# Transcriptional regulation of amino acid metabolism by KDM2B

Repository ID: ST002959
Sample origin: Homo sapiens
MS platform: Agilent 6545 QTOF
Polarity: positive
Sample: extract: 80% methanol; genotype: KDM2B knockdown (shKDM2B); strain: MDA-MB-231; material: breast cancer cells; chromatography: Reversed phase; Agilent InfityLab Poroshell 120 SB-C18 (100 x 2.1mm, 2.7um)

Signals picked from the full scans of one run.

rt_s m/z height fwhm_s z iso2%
456 678.778 3.6e5 5 1 -
456 594.182 3.5e5 5 2 -
456 1187.109 3.1e5 6 - -
456 594.058 2.3e5 5 - -
457 791.740 5.0e5 6 1 -
457 261.036 3.3e5 4 - -
457 679.494 3.2e5 5 - -
458 353.116 6.6e5 4 1 -
458 279.169 5.0e5 4 1 -
458 681.638 2.6e5 6 - -
458 136.021 2.2e5 8 - -
459 288.180 5.0e5 34 1 -
459 292.138 1.7e5 15 - -
460 953.891 5.5e5 16 - -
460 782.865 2.9e5 3 2 -
460 503.281 2.5e5 4 1 -
460 316.211 2.4e5 13 1 -
461 260.185 4.2e5 5 - -
462 797.079 4.2e5 6 - -
462 127.112 2.2e5 4 - -
463 796.909 3.5e5 6 3 -
463 139.075 2.7e5 20 - -
463 598.185 1.9e5 4 - -
463 953.090 1.5e6 6 - -
463 953.492 1.1e6 10 - -
463 794.243 1.0e6 5 3 -
463 956.490 6.9e5 6 - -
463 681.211 6.2e5 6 - -
463 952.692 5.4e5 5 - -
463 956.090 5.3e5 6 1 -
463 681.353 4.6e5 8 - -
463 596.060 4.0e5 5 - -
463 596.185 3.5e5 6 - -
463 681.495 3.3e5 13 - -
463 1191.116 3.3e5 6 1 -
463 341.116 3.2e5 5 - -
463 595.934 2.9e5 5 2 -
463 797.410 2.8e5 7 - -
463 596.309 2.6e5 8 - -
463 680.781 2.5e5 6 - -
463 955.887 2.2e5 6 - -
463 1190.863 2.1e5 7 2 -
464 952.893 1.1e6 6 - -
464 953.690 7.4e5 11 - -
464 681.068 7.2e5 6 - -
464 794.077 5.2e5 6 3 -
464 680.924 5.1e5 5 - -
464 483.226 2.8e5 4 1 -
464 959.294 2.0e5 5 - -
464 257.185 1.8e5 11 - -
465 956.293 6.6e5 7 1 -
465 956.693 4.5e5 7 - -
465 956.890 3.0e5 8 - -
465 683.353 2.5e5 7 - -
465 683.210 2.4e5 6 - -
465 1191.613 1.9e5 8 - -
465 683.495 2.7e5 4 - -
467 647.055 1.5e6 6 - -
467 646.338 1.3e6 6 1 -
467 905.473 1.2e6 6 - -
467 565.673 1.1e6 6 1 35
467 1130.335 7.8e5 6 - -
467 647.199 7.1e5 6 - -
467 1185.357 6.3e5 6 - -
467 566.425 4.5e5 6 - -
467 759.397 2.9e5 4 - -
467 566.550 2.6e5 3 - -
467 503.043 2.0e5 6 - -
467 1144.065 1.8e5 5 - -
467 503.155 1.8e5 6 - -
467 915.655 1.8e5 4 - -
468 948.488 1.4e6 7 - -
468 593.057 1.3e6 6 - -
468 677.349 1.3e6 6 - -
468 753.893 1.2e6 6 1 -
468 677.780 1.1e6 6 - -
468 904.472 1.1e6 6 - -
468 567.924 9.7e5 6 - -
468 907.873 9.6e5 6 - -
468 1184.855 8.9e5 6 1 -
468 908.471 7.8e5 6 - -
468 593.184 7.0e5 6 - -
468 789.908 6.8e5 6 1 -
468 677.922 6.7e5 6 - -
468 677.207 6.1e5 5 1 -
468 593.308 5.8e5 6 - -
468 1134.589 5.1e5 6 - -
468 1135.341 4.4e5 6 - -
468 757.227 4.4e5 6 - -
468 908.672 4.0e5 6 - -
468 907.672 3.9e5 5 - -
468 503.267 3.1e5 4 - -
468 756.560 2.9e5 6 - -
468 568.300 2.7e5 6 - -
468 568.424 2.2e5 4 - -
468 527.274 1.9e5 5 - -
468 648.910 9.9e5 5 - -
468 435.029 6.0e5 5 - -
468 679.634 4.6e5 4 - -
468 592.682 4.6e5 6 - -
468 679.779 4.5e5 6 - -
468 394.197 4.2e5 5 - -
468 679.922 3.9e5 5 - -
468 648.624 3.6e5 4 - -
468 357.087 3.4e5 5 - -
468 594.807 3.4e5 5 2 -
468 911.276 2.8e5 5 - -
468 569.675 2.2e5 5 - -
469 592.934 1.2e6 6 - -
469 951.286 1.1e6 5 1 -
469 568.049 9.7e5 6 - -
469 1184.607 8.1e5 6 2 -
469 756.896 7.4e5 5 - -
469 649.054 6.8e5 6 - -
469 756.728 6.2e5 6 3 -
469 648.768 6.2e5 6 - -
469 951.086 6.1e5 10 1 -
469 792.907 6.0e5 6 3 -
469 649.197 5.6e5 6 - -
469 792.739 4.8e5 5 3 -
469 594.931 4.1e5 4 - -
469 649.340 3.7e5 6 - -
469 910.875 3.4e5 6 - -
469 795.242 3.3e5 5 - -
469 569.800 3.2e5 6 - -
469 1134.338 2.8e5 6 2 -
469 466.049 2.8e5 5 - -
469 954.492 2.6e5 4 - -
469 569.550 2.4e5 4 2 -
469 757.563 2.3e5 3 - -
469 1138.343 2.2e5 3 - -
469 651.055 2.1e5 5 - -
469 795.410 2.1e5 11 - -
469 584.933 1.9e5 3 3 -
470 908.072 1.1e6 6 1 -
470 592.807 9.9e5 6 - -
470 908.270 9.6e5 6 - -
470 951.487 7.8e5 6 - -
470 948.689 7.8e5 6 - -
470 947.685 7.6e5 6 - -
470 567.798 6.4e5 6 - -
470 951.689 5.8e5 5 - -
470 1135.089 5.5e5 6 - -
470 678.065 4.2e5 5 - -
470 951.890 4.1e5 5 - -
470 680.066 3.7e5 5 - -
470 950.888 3.5e5 6 - -
470 911.074 3.5e5 6 - -
470 595.058 3.2e5 6 - -
470 650.913 3.1e5 6 - -
470 650.771 2.7e5 5 - -
470 1135.588 2.7e5 6 - -
470 908.873 2.7e5 3 - -
470 759.063 2.6e5 5 - -
470 127.039 2.4e5 6 - -
470 1188.606 2.2e5 6 - -
470 680.209 2.1e5 6 - -
470 594.681 1.9e5 6 2 -
470 1138.090 1.8e5 5 2 -
470 1184.356 4.3e5 6 - -
470 954.089 4.2e5 8 - -
470 277.118 3.2e5 4 - -
470 1188.859 2.5e5 10 - -
470 910.675 2.4e5 6 - -
471 415.252 3.6e5 4 - -
471 446.258 2.6e5 5 - -
471 476.287 2.2e5 5 - -
471 460.310 2.1e5 4 - -
471 412.209 2.0e5 6 - -
472 524.253 5.0e5 5 1 -
472 206.081 4.8e5 3 - -
473 286.164 2.8e5 17 1 -
473 540.247 2.6e5 5 1 -
473 277.635 2.1e5 5 - -
474 274.164 1.1e6 20 1 -
474 302.196 8.0e5 21 1 -
474 248.148 3.4e5 63 - -
474 954.291 2.6e5 10 - -
474 314.196 2.2e5 15 - -
474 679.493 2.2e5 10 - -
474 371.207 1.8e5 5 2 -
475 276.180 3.2e5 66 - -
475 208.096 1.9e5 3 - -
475 260.149 1.8e5 41 - -
475 217.106 4.6e5 6 - -
475 234.133 4.1e5 8 - -
477 186.112 7.0e5 5 - -
477 231.170 6.4e5 4 - -
477 113.060 6.0e5 6 - -
477 188.127 3.7e5 13 1 -
477 233.185 2.9e5 6 - -
477 127.039 2.3e5 34 - -
477 527.496 2.0e5 5 - -
478 320.169 2.1e5 62 - -
478 658.868 2.0e5 5 - -
478 527.295 1.8e5 6 - -
479 316.175 1.7e5 41 - -
480 667.093 3.2e5 4 2 -
480 120.081 2.8e5 8 - -
480 666.840 2.3e5 5 2 -
480 888.787 2.1e5 4 3 -
480 297.089 1.9e5 4 - -
482 465.527 5.0e5 5 - -
482 136.062 2.1e5 16 - -
482 465.277 5.2e5 5 2 -
482 688.294 2.4e5 4 1 -
482 457.253 2.2e5 6 2 -
482 216.148 2.0e5 18 - -
482 332.169 1.8e5 8 - -
484 194.117 4.7e5 21 - -
484 215.153 2.1e5 53 - -
486 346.186 1.8e5 58 - -
486 848.383 2.7e5 4 2 -
487 394.178 1.0e6 4 1 -
487 212.598 4.9e5 4 - -
487 424.189 2.8e5 4 1 -
488 410.174 1.0e6 4 1 -
488 247.062 2.9e5 4 - -
488 266.159 1.8e5 41 - -
489 236.112 9.2e5 5 1 -
489 264.143 3.8e5 5 - -
489 481.210 4.2e5 5 1 -
489 698.371 1.7e5 3 2 -
491 475.239 2.7e5 5 - -
492 218.138 4.3e5 29 - -
493 306.226 2.6e5 13 1 -
493 840.495 1.8e5 8 - -
494 905.226 2.6e5 9 - -
494 334.185 2.3e5 55 - -
494 840.780 1.7e5 6 - -
495 257.185 6.5e5 7 - -
495 490.284 1.8e5 4 1 -
495 905.381 1.7e5 5 - -
496 679.038 3.2e5 4 3 -
496 459.279 2.2e5 4 1 -
496 139.075 2.1e5 5 - -
496 599.344 2.1e5 4 2 -
497 342.238 2.5e5 4 - -
497 360.201 2.3e5 24 - -
498 392.161 6.5e5 4 1 -
498 1037.499 3.6e5 6 - -
498 830.399 2.4e5 8 - -
498 830.199 2.3e5 8 - -
498 529.229 2.1e5 4 1 -
498 292.174 1.7e5 44 - -
498 1037.246 3.8e5 5 2 -
498 571.296 2.3e5 4 2 -
500 136.062 2.1e5 15 - -
500 460.120 2.0e5 5 - -
500 451.255 1.9e5 5 1 -
501 290.195 5.9e5 22 1 -
501 226.158 5.2e5 6 - -
501 169.122 2.7e5 32 - -
501 860.170 1.9e5 4 2 -
502 948.460 7.9e5 4 - -
502 948.212 7.6e5 4 2 -
502 947.962 4.0e5 4 1 -
502 758.771 2.8e5 6 - -
502 759.173 2.8e5 4 - -
502 758.971 2.8e5 8 - -
502 1037.998 2.1e5 8 - -
503 304.175 7.7e5 13 1 -
503 276.144 6.2e5 13 1 -
503 313.154 4.6e5 4 1 -
503 176.143 2.9e5 57 - -
503 139.075 1.9e5 52 - -
503 201.112 1.7e5 43 - -
503 745.735 8.6e5 6 3 -
503 182.190 2.9e5 6 - -
503 559.302 1.7e5 6 2 -
505 192.122 3.2e5 16 - -
505 700.393 2.6e5 4 2 -
505 559.552 2.1e5 6 - -
505 203.127 1.9e5 8 - -
505 204.123 1.3e6 6 1 -
505 172.976 8.5e5 185 - -
505 745.401 7.7e5 6 1 -
505 546.307 4.9e5 5 2 -
505 684.785 4.3e5 3 2 -
505 692.782 3.9e5 3 2 -
505 699.789 2.0e5 5 - -
506 438.229 5.2e5 5 1 -
506 466.262 2.4e5 5 - -
507 555.644 3.2e5 3 3 -
507 285.609 2.6e5 31 - -
509 205.003 6.8e5 346 - -
509 128.107 5.3e5 305 - -
510 109.101 6.6e5 6 - -
510 127.112 2.7e5 3 - -
510 125.039 1.8e5 40 - -
512 194.154 5.4e5 37 - -
512 332.206 3.6e5 66 - -
512 360.237 3.0e5 9 1 -
512 364.232 2.4e5 14 1 -
512 406.243 1.8e5 15 - -
513 127.039 1.9e5 29 - -
514 575.130 3.4e5 5 1 12
515 113.096 2.2e5 3 - -
517 657.729 7.3e5 5 3 -
517 232.154 3.5e5 31 - -
517 493.799 2.3e5 4 - -
517 493.549 1.9e5 6 2 -
517 503.306 1.9e5 4 - -
518 336.200 1.7e5 17 1 -
519 235.169 2.6e5 138 - -
519 359.229 1.0e6 4 - -
519 182.023 4.2e5 274 - -
519 190.107 2.0e5 5 - -
519 320.206 1.9e5 40 1 -
520 136.021 2.2e5 20 - -
521 471.281 3.3e5 5 1 -
521 549.912 2.6e5 5 - -
521 687.138 2.5e5 5 - -
521 550.112 2.4e5 5 - -
521 687.387 2.1e5 6 - -
521 382.098 5.8e5 4 2 -
521 761.192 5.5e5 4 1 21
521 408.060 1.8e5 4 2 -
522 238.107 8.2e5 5 - -
522 246.169 7.5e5 13 1 -
522 274.201 7.5e5 11 1 -
522 160.005 6.4e5 97 - -
522 153.091 2.2e5 6 - -
522 229.143 2.1e5 12 - -
524 366.175 3.0e5 6 1 -
524 481.175 2.3e5 5 1 -
525 276.144 3.7e5 14 - -
525 143.106 3.1e5 10 - -
526 350.207 3.8e5 4 1 -
526 460.120 1.9e5 4 1 -
527 272.131 5.1e5 4 1 -
528 160.043 1.2e6 4 - -
528 380.164 1.2e6 5 - -
529 136.062 2.1e5 11 - -
530 373.243 1.0e6 4 - -
530 332.323 6.0e5 114 - -
531 167.106 2.8e5 184 - -
531 390.211 2.0e5 20 - -
531 241.015 2.9e5 4 - -
531 240.008 2.3e5 4 - -
533 826.646 1.9e5 4 - -
534 330.190 1.8e5 48 - -
534 360.237 1.7e5 13 1 -
535 409.143 2.1e5 4 1 39
535 258.170 5.8e5 6 1 -
535 284.665 4.0e5 5 2 -
535 274.164 2.1e5 61 1 -
536 276.125 4.4e5 3 - -
536 89.079 3.0e5 529 - -
536 303.227 2.9e5 6 - -
538 583.557 4.3e5 4 - -
538 107.052 3.3e5 5 - -
538 583.307 3.0e5 3 2 -
538 136.021 2.5e5 24 - -
538 366.201 3.7e5 5 1 -
538 364.232 3.1e5 8 1 -
538 336.200 2.5e5 10 - -
538 587.556 2.1e5 6 2 -
538 777.405 1.8e5 4 3 -
539 290.159 2.1e5 29 - -
539 587.305 1.8e5 5 2 -
540 481.210 3.9e5 5 1 -
540 94.065 1.8e5 183 - -
540 830.443 6.1e5 5 3 -
540 660.033 2.8e5 4 3 -
541 331.988 7.8e5 146 - -
541 204.101 3.4e5 4 - -
541 334.185 3.2e5 16 1 -
541 369.234 1.9e5 5 - -
542 362.216 3.1e5 16 1 -
542 352.232 2.7e5 16 - -
542 155.106 2.4e5 376 - -
543 291.115 1.5e6 5 1 5
543 169.122 3.4e5 19 - -
544 332.657 2.0e5 87 - -
544 259.238 1.8e5 6 - -
545 699.356 2.0e5 6 2 -
545 575.130 6.8e5 5 1 14
545 257.091 3.4e5 6 - -
545 249.243 3.3e5 94 - -
545 838.428 1.8e5 4 - -
547 233.190 7.6e5 5 - -
547 107.086 6.6e5 6 - -
547 277.197 4.9e5 6 - -
547 474.743 4.1e5 5 2 -
547 248.202 2.9e5 3 - -
547 94.042 2.6e5 6 - -
547 188.133 2.4e5 3 - -
547 292.209 1.7e5 3 - -
547 189.129 9.7e5 5 - -
547 278.193 9.5e5 5 - -
547 190.180 9.1e5 6 - -
547 276.064 9.0e5 5 - -
547 81.070 5.0e5 6 1 -
547 464.372 4.2e5 495 1 -
547 277.073 2.9e5 5 - -
547 249.494 2.9e5 87 - -
547 261.100 2.8e5 5 - -
547 229.074 2.3e5 3 - -
549 215.070 6.8e5 10 - -
